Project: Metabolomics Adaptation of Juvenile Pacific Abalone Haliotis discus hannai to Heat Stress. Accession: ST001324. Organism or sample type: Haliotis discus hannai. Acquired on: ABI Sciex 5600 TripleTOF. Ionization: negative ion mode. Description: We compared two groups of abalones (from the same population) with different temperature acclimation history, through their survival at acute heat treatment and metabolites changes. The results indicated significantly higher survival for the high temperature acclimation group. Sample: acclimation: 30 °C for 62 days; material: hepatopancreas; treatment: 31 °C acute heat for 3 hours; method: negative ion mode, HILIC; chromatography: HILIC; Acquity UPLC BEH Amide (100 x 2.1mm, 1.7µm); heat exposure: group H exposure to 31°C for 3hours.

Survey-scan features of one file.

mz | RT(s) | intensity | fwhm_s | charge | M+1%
460.093 | 51 | 1.5e3 | 4 | - | -
299.214 | 51 | 1.1e3 | 4 | - | -
629.866 | 51 | 8.7e2 | 3 | - | -
524.301 | 52 | 2.1e3 | 5 | - | -
280.248 | 52 | 1.2e3 | 3 | - | -
207.148 | 52 | 1.1e3 | 5 | - | -
462.311 | 52 | 8.4e2 | 5 | - | -
135.051 | 52 | 1.9e3 | 6 | - | -
460.256 | 52 | 1.9e3 | 5 | - | -
213.195 | 52 | 1.6e3 | 4 | - | -
94.034 | 52 | 1.2e3 | 3 | - | -
84.013 | 52 | 1.2e3 | 5 | - | -
474.283 | 52 | 1.1e3 | 3 | - | -
738.539 | 52 | 1.1e3 | 11 | - | -
398.074 | 52 | 8.7e2 | 3 | - | -
185.032 | 53 | 2.0e3 | 3 | - | -
113.947 | 53 | 1.9e3 | 4 | - | -
155.983 | 53 | 1.5e3 | 5 | - | -
179.045 | 53 | 1.4e3 | 4 | - | -
141.929 | 53 | 1.2e3 | 15 | - | -
146.031 | 53 | 1.1e3 | 7 | - | -
174.040 | 53 | 1.9e3 | 6 | - | -
97.952 | 53 | 1.9e3 | 6 | - | -
172.966 | 53 | 1.7e3 | 4 | - | -
200.021 | 53 | 1.6e3 | 6 | - | -
333.074 | 53 | 1.4e3 | 5 | - | -
301.046 | 53 | 1.3e3 | 8 | - | -
356.074 | 53 | 1.3e3 | 6 | - | -
414.180 | 53 | 1.3e3 | 6 | - | -
259.051 | 53 | 1.2e3 | 5 | - | -
502.106 | 53 | 1.1e3 | 7 | - | -
347.204 | 53 | 1.0e3 | 6 | - | -
498.171 | 54 | 2.0e3 | 4 | - | -
232.040 | 54 | 1.8e3 | 5 | - | -
399.088 | 54 | 1.8e3 | 6 | - | -
366.097 | 54 | 1.7e3 | 7 | - | -
384.115 | 54 | 1.3e3 | 4 | - | -
552.253 | 54 | 1.3e3 | 8 | - | -
249.988 | 54 | 1.3e3 | 4 | - | -
336.109 | 55 | 1.8e3 | 9 | - | -
513.182 | 55 | 9.2e2 | 5 | - | -
200.806 | 55 | 2.0e3 | 6 | - | -
196.809 | 55 | 1.7e3 | 7 | - | -
249.984 | 56 | 2.0e3 | 3 | - | -
439.163 | 56 | 1.9e3 | 3 | - | -
521.277 | 56 | 1.6e3 | 14 | - | -
202.910 | 56 | 1.3e3 | 8 | - | -
516.121 | 56 | 9.2e2 | 8 | - | -
720.237 | 56 | 9.2e2 | 8 | - | -
281.791 | 57 | 2.1e3 | 3 | - | -
371.058 | 57 | 1.7e3 | 4 | - | -
483.188 | 57 | 1.6e3 | 5 | - | -
553.214 | 57 | 1.4e3 | 6 | - | -
763.624 | 57 | 1.3e3 | 4 | - | -
860.585 | 57 | 1.3e3 | 3 | - | -
472.743 | 57 | 1.3e3 | 3 | - | -
79.472 | 57 | 1.1e3 | 4 | - | -
767.620 | 57 | 1.0e3 | 4 | - | -
668.664 | 57 | 1.0e3 | 3 | - | -
159.841 | 57 | 1.0e3 | 6 | - | -
304.866 | 57 | 9.2e2 | 4 | - | -
515.130 | 57 | 8.0e2 | 5 | - | -
378.249 | 57 | 2.0e3 | 9 | - | -
346.195 | 57 | 1.8e3 | 4 | - | -
765.619 | 57 | 1.6e3 | 3 | - | -
279.790 | 57 | 1.6e3 | 5 | - | -
555.213 | 57 | 1.6e3 | 4 | - | -
440.821 | 57 | 1.2e3 | 3 | - | -
623.287 | 57 | 1.1e3 | 6 | - | -
722.236 | 57 | 7.6e2 | 3 | - | -
375.788 | 58 | 1.8e3 | 3 | - | -
338.105 | 58 | 1.8e3 | 4 | - | -
311.043 | 58 | 1.5e3 | 4 | - | -
516.662 | 58 | 1.2e3 | 4 | - | -
474.284 | 58 | 1.0e3 | 4 | - | -
647.200 | 58 | 9.3e2 | 4 | - | -
181.853 | 58 | 9.3e2 | 5 | - | -
474.147 | 58 | 7.4e2 | 5 | - | -
241.779 | 59 | 2.0e3 | 5 | - | -
367.095 | 59 | 1.8e3 | 6 | - | -
589.318 | 59 | 1.3e3 | 3 | - | -
534.121 | 59 | 9.2e2 | 6 | - | -
275.093 | 59 | 9.1e2 | 4 | - | -
419.044 | 59 | 9.1e2 | 6 | - | -
463.744 | 59 | 8.1e2 | 5 | - | -
382.115 | 59 | 1.7e3 | 8 | - | -
350.126 | 59 | 1.3e3 | 4 | - | -
603.224 | 59 | 1.3e3 | 4 | - | -
492.322 | 60 | 2.1e3 | 8 | - | -
630.370 | 60 | 1.6e3 | 7 | - | -
351.068 | 60 | 1.6e3 | 9 | - | -
372.866 | 60 | 1.4e3 | 6 | - | -
374.868 | 60 | 1.3e3 | 6 | - | -
572.346 | 60 | 1.2e3 | 4 | - | -
453.173 | 60 | 1.2e3 | 4 | - | -
279.247 | 60 | 6.6e2 | 4 | - | -
338.070 | 61 | 1.6e3 | 7 | - | -
106.008 | 61 | 1.5e3 | 5 | - | -
312.070 | 61 | 9.9e2 | 6 | - | -
356.077 | 61 | 9.1e2 | 4 | - | -
